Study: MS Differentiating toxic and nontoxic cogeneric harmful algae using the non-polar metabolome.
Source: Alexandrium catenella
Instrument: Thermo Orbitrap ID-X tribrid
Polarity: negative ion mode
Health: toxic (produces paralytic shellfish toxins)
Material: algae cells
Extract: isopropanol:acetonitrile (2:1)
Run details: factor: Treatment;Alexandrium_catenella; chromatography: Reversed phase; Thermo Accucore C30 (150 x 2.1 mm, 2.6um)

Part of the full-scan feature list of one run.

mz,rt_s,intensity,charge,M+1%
1078.682,288,1.7e5,1,66
627.464,288,1.7e5,1,44
1205.776,288,1.1e5,1,80
351.008,288,9.0e4,-,-
529.031,288,8.5e4,-,-
745.468,288,8.2e4,-,-
975.955,289,2.9e5,1,71
856.579,289,2.1e5,1,58
855.537,289,1.0e5,-,-
904.583,289,2.6e5,1,51
820.317,289,1.6e5,1,46
593.082,289,1.3e5,-,-
1131.603,289,1.2e5,1,59
305.023,289,9.7e4,-,-
704.508,290,2.5e5,1,44
591.471,290,2.3e5,1,26
1124.661,290,1.8e5,1,73
194.989,290,8.5e4,-,-
376.985,290,8.1e4,-,-
513.457,290,2.7e5,-,-
626.492,290,1.6e5,1,48
435.007,290,9.5e4,-,-
515.454,290,9.3e4,-,-
401.005,290,8.8e4,-,-
383.014,290,8.3e4,-,-
565.011,290,8.2e4,-,-
637.461,291,5.4e5,1,37
703.496,291,3.2e5,1,44
750.498,291,1.9e5,1,35
1067.647,291,1.3e5,1,61
566.478,291,1.2e5,-,-
825.574,291,1.2e5,1,59
702.500,291,9.2e4,-,-
540.476,291,8.8e4,-,-
248.961,291,5.4e5,-,-
821.546,291,2.5e5,1,45
449.023,291,8.8e4,-,-
591.572,291,8.3e4,-,-
212.911,292,2.6e5,-,-
323.013,292,1.6e5,-,-
1035.643,292,1.4e5,1,78
950.673,292,1.1e5,1,61
677.515,292,1.2e5,1,42
408.991,293,8.2e4,-,-
200.859,294,1.3e5,-,-
501.036,294,9.5e4,-,-
773.534,294,2.2e5,1,51
619.020,294,9.2e4,-,-
847.561,295,3.8e5,1,48
1175.630,295,1.0e5,1,91
967.508,296,1.8e5,1,95
866.600,296,1.7e5,1,45
987.534,296,1.1e5,1,61
180.989,296,9.0e4,-,-
1013.550,296,4.5e5,1,72
1206.862,296,4.1e5,1,70
991.631,296,4.0e5,1,74
692.508,296,2.2e5,1,58
840.584,296,1.5e5,1,49
1017.650,296,1.1e5,1,70
1063.677,296,1.1e5,1,58
739.516,296,1.0e5,1,70
877.513,296,8.9e4,1,74
351.008,296,8.3e4,-,-
614.492,297,3.1e5,1,33
373.010,297,2.1e5,-,-
738.498,297,1.2e5,1,43
845.546,297,1.2e5,-,-
276.992,297,1.1e5,-,-
1089.668,297,1.0e5,1,78
1107.703,297,9.8e4,1,69
1027.566,297,8.4e4,1,101
578.515,297,8.2e4,-,-
254.987,297,8.0e4,-,-
159.975,297,5.0e5,-,-
465.268,297,1.2e5,-,-
580.494,297,1.2e5,1,49
1232.877,297,1.1e5,1,83
515.016,297,1.0e5,-,-
452.923,297,9.7e4,-,-
384.935,297,9.6e4,-,-
1259.747,297,9.3e4,-,-
981.602,297,8.3e4,1,69
156.981,298,2.0e5,-,-
365.342,298,2.0e5,-,-
652.484,298,1.3e5,-,-
264.991,298,8.2e4,-,-
881.561,299,4.6e5,1,59
803.545,299,3.6e5,1,48
513.457,299,1.6e5,-,-
949.549,299,1.5e5,1,52
927.551,299,1.0e5,1,57
284.997,299,9.2e4,-,-
844.595,299,9.2e4,-,-
244.986,299,8.6e4,-,-
397.889,299,1.2e5,-,-
1132.825,299,1.0e5,1,94
451.002,299,1.0e5,-,-
300.992,299,1.0e5,-,-
315.007,299,9.5e4,-,-
383.014,299,9.0e4,-,-
316.948,299,8.6e4,-,-
637.461,300,2.6e5,1,32
368.999,300,1.0e5,-,-
218.989,300,9.2e4,-,-
587.013,300,8.9e4,-,-
787.550,300,2.5e5,1,43
465.018,300,9.9e4,-,-
320.998,302,9.5e4,-,-
775.550,302,2.1e5,1,49
695.521,302,1.2e5,-,-
597.017,302,8.4e4,-,-
999.534,303,1.8e5,1,76
919.538,303,1.2e5,1,61
851.550,304,3.5e5,1,40
716.524,304,2.8e5,1,38
259.002,304,1.6e5,-,-
617.482,304,1.0e5,-,-
440.998,304,1.0e5,-,-
250.995,304,1.0e5,-,-
809.499,304,8.9e4,-,-
683.032,304,8.8e4,-,-
533.043,304,8.5e4,-,-
1013.550,304,1.5e5,1,76
721.468,304,1.3e5,-,-
771.484,305,2.9e5,1,48
451.039,305,1.1e5,-,-
650.536,305,8.7e4,-,-
499.020,305,8.3e4,-,-
702.500,305,2.0e5,-,-
385.010,305,8.5e4,-,-
877.566,306,1.8e5,1,55
797.615,306,1.3e5,-,-
497.025,306,1.1e5,-,-
299.099,306,4.0e5,-,-
1005.683,306,3.0e5,1,57
355.019,306,1.8e5,-,-
226.995,306,1.5e5,-,-
555.007,306,8.9e4,-,-
867.546,306,8.9e4,-,-
356.998,306,8.3e4,-,-
971.666,307,2.2e5,1,55
580.494,307,2.0e5,1,35
1045.681,307,1.9e5,1,66
662.536,307,1.3e5,1,49
415.021,307,9.4e4,-,-
262.995,307,8.6e4,-,-
326.988,307,8.6e4,-,-
730.524,307,8.4e4,2,46
695.460,307,8.3e4,-,-
1173.292,307,4.7e5,1,80
742.539,307,9.7e4,1,45
365.004,307,9.2e4,-,-
269.002,307,8.3e4,-,-
729.512,308,3.8e5,-,-
639.484,308,1.6e5,1,47
401.005,308,1.0e5,-,-
1071.697,308,8.0e4,-,-
345.104,309,1.9e5,-,-
799.482,309,1.2e5,1,55
728.516,309,9.2e4,-,-
351.008,309,9.0e4,-,-
981.524,309,1.1e5,1,77
797.499,310,2.0e5,1,57
730.515,310,1.7e5,-,-
640.552,310,1.4e5,1,37
708.540,310,1.3e5,1,34
419.032,310,1.2e5,-,-
837.535,310,9.6e4,1,40
467.014,310,8.3e4,-,-
754.530,310,8.1e4,2,49
769.547,310,5.5e5,1,52
368.999,310,1.0e5,-,-
479.091,310,9.3e4,-,-
252.991,310,9.1e4,-,-
220.984,310,8.5e4,-,-
951.591,311,3.1e5,1,61
1012.710,311,3.0e5,1,66
437.023,311,1.5e5,-,-
972.715,311,8.5e4,-,-
483.009,311,1.1e5,-,-
473.005,311,1.1e5,-,-
433.012,311,9.6e4,-,-
209.004,311,8.0e4,-,-
795.563,312,2.5e5,1,46
337.029,312,1.2e5,-,-
1227.670,312,1.2e5,1,59
194.989,312,8.4e4,-,-
695.504,312,2.4e5,1,53
749.534,313,2.7e5,1,50
1086.648,313,2.5e5,1,66
571.497,314,1.1e5,1,44
1164.712,314,1.1e5,-,-
1064.652,314,9.3e4,1,66
1924.335,314,8.7e4,1,114
1856.348,315,4.1e5,1,127
638.536,315,1.3e5,-,-
635.489,315,3.8e5,1,54
665.500,315,3.5e5,1,41
1066.655,315,2.9e5,1,70
940.645,315,2.8e5,1,67
511.486,315,1.2e5,1,38
1253.974,316,2.2e5,1,78
1541.165,316,1.6e5,1,83
828.585,316,1.3e5,1,63
411.384,316,1.2e5,-,-
1279.973,316,1.0e5,1,60
1116.612,316,9.4e4,-,-
1177.724,316,3.4e5,1,78
1490.058,316,2.3e5,1,108
984.542,317,1.2e5,-,-
729.018,317,8.0e4,-,-
1684.082,317,1.9e5,1,124
1115.609,317,9.2e4,-,-
1542.023,317,8.9e4,1,72
615.044,317,8.8e4,-,-
727.495,317,8.8e4,-,-
764.581,318,4.4e5,1,45
1859.205,318,3.9e5,1,144
969.557,318,1.2e5,1,58
746.487,318,1.1e5,-,-
1736.106,318,8.4e4,-,-
747.484,319,4.3e5,1,55
943.501,319,4.2e5,1,72
794.477,319,8.6e4,-,-
1931.052,319,8.6e4,1,95
1132.826,320,1.8e5,1,77
664.309,320,1.4e5,1,54
705.512,320,2.1e5,1,54
1089.504,320,2.0e5,1,70
1836.062,320,1.3e5,1,146
1065.512,320,1.0e5,-,-
1050.546,320,8.9e4,-,-
1570.038,320,8.7e4,1,106
793.474,320,8.7e4,-,-
773.500,321,1.2e5,1,56
1069.666,321,3.2e5,1,55
1403.848,321,2.4e5,1,111
722.503,322,1.5e5,1,49
676.513,322,1.5e5,-,-
248.961,322,1.1e5,-,-
775.558,322,4.8e5,1,52
796.503,322,2.7e5,-,-
985.542,322,2.2e5,-,-
843.545,322,1.1e5,-,-
844.493,322,9.2e4,-,-
900.658,323,4.9e5,1,53
905.652,323,3.9e5,1,64
1354.005,323,2.0e5,1,120
712.506,323,1.0e5,-,-
800.626,323,9.2e4,-,-
1593.044,323,8.2e4,-,-
675.476,323,5.2e5,1,56
1326.013,323,1.6e5,-,-
924.503,323,1.3e5,-,-
1015.566,323,1.3e5,1,66
1051.527,323,8.0e4,-,-
1059.493,324,2.1e5,-,-
929.493,324,1.9e5,1,66
871.634,324,1.4e5,1,60
843.490,324,1.4e5,-,-
719.483,324,1.0e5,-,-
991.505,325,4.8e5,1,91
971.665,325,3.0e5,1,68
895.577,325,2.9e5,-,-
941.567,325,2.2e5,1,46
1041.517,325,9.9e4,-,-
985.544,325,5.1e5,-,-
817.561,325,1.9e5,-,-
1869.055,325,1.8e5,1,69
923.505,325,1.7e5,-,-
1609.038,325,1.2e5,-,-
960.988,325,1.0e5,-,-
978.170,325,8.6e4,-,-
1848.045,326,3.4e5,1,126
1013.514,326,2.0e5,1,80
1749.086,326,1.1e5,-,-
865.482,326,1.1e5,-,-
1072.701,326,9.9e4,-,-
1726.102,326,3.4e5,1,131
986.513,326,2.5e5,1,62
1040.514,326,1.9e5,-,-
1908.064,326,1.6e5,1,146
1680.095,326,1.4e5,1,82
172.830,326,1.2e5,-,-
1163.708,326,1.2e5,-,-
1002.553,326,1.2e5,1,52
1066.540,326,1.1e5,-,-
818.564,327,3.1e5,1,36
173.435,327,2.9e5,-,-
1045.681,327,2.0e5,1,100
1892.070,327,1.6e5,1,151
925.507,327,8.6e4,1,63
447.008,327,8.1e4,-,-
336.993,327,8.0e4,-,-
829.596,327,2.7e5,1,29
955.538,327,2.6e5,-,-
170.833,327,1.9e5,-,-
168.836,327,1.4e5,-,-
925.519,327,1.2e5,-,-
999.535,328,2.0e5,1,65
858.595,328,2.0e5,-,-
467.284,328,1.8e5,-,-
1650.064,328,1.5e5,1,79
916.535,328,1.4e5,-,-
507.443,328,1.4e5,-,-
923.519,328,1.3e5,-,-
1634.069,328,1.3e5,1,129
1071.697,328,1.3e5,-,-
1042.584,328,1.2e5,-,-
968.516,328,1.2e5,-,-
1020.668,328,1.1e5,-,-
577.031,328,9.7e4,-,-
1380.021,328,1.9e5,1,90
1352.029,328,1.4e5,-,-
987.543,328,1.0e5,-,-
371.014,328,8.0e4,-,-
1378.044,329,3.6e5,1,100
159.975,329,2.7e5,-,-
1060.496,329,2.0e5,1,44
981.523,329,1.6e5,-,-
1289.905,329,1.3e5,1,104
156.981,329,1.2e5,-,-
903.619,329,9.3e4,-,-
415.021,329,8.6e4,-,-
837.568,330,4.9e5,1,52
1618.037,330,2.8e5,1,119
887.626,330,1.5e5,1,45
1027.566,330,1.4e5,1,73
1041.582,330,1.3e5,-,-
1273.874,330,1.2e5,1,106
859.599,330,1.1e5,-,-
1877.042,330,1.1e5,-,-
1127.481,330,9.4e4,1,93
683.032,330,8.2e4,-,-
952.595,330,8.0e4,-,-
1406.037,330,4.4e5,1,79
633.557,330,3.6e5,1,52
896.580,330,1.5e5,-,-
1131.603,330,1.4e5,1,47
827.539,330,1.4e5,1,60
200.859,330,1.2e5,-,-
1405.040,330,1.1e5,-,-
869.505,330,9.1e4,1,52
579.027,330,8.2e4,-,-
954.514,331,2.1e5,-,-
1432.036,331,1.9e5,1,85
822.519,331,1.9e5,-,-
1019.501,331,1.8e5,-,-
593.082,331,1.2e5,-,-
1009.699,331,8.5e4,1,64
881.575,331,2.3e5,1,59
555.007,331,8.5e4,-,-
248.961,332,4.4e5,-,-
633.525,332,1.1e5,1,49
595.542,332,9.2e4,-,-
440.998,332,8.4e4,-,-
299.099,332,3.8e5,-,-
809.579,332,8.9e4,-,-
565.011,332,8.8e4,-,-
451.002,332,8.5e4,-,-
1009.555,333,1.4e5,1,84
341.145,333,1.1e5,-,-
771.563,333,3.6e5,1,49
345.104,333,2.0e5,-,-
276.992,333,1.2e5,-,-
248.996,333,8.1e4,-,-
565.047,334,8.6e4,-,-
212.911,335,1.7e5,-,-
294.950,335,9.7e4,-,-
1035.532,335,9.1e4,1,82
368.999,335,9.0e4,-,-
262.995,335,8.7e4,-,-
401.005,335,8.5e4,-,-
490.995,335,8.3e4,-,-
696.471,336,2.1e5,-,-
405.017,336,1.6e5,-,-
955.532,336,1.2e5,-,-
759.488,336,9.6e4,-,-
628.484,336,5.2e5,1,26
691.500,336,5.1e5,1,36
789.565,336,2.8e5,1,45
1153.942,336,2.7e5,1,56
969.550,336,2.4e5,1,47
797.579,336,2.0e5,1,48
787.594,337,3.6e5,1,45
645.495,337,1.5e5,-,-
953.529,337,4.9e5,1,79
773.620,337,1.7e5,1,60
677.572,337,9.4e4,1,60
194.989,337,8.4e4,-,-
1179.958,338,3.1e5,1,88
525.465,338,1.0e5,-,-
1178.961,338,9.0e4,-,-
209.004,338,8.0e4,-,-
1011.571,338,2.3e5,-,-
1088.664,338,1.9e5,1,73
1045.680,338,1.2e5,-,-
1010.647,338,9.5e4,-,-
683.491,339,8.7e4,-,-
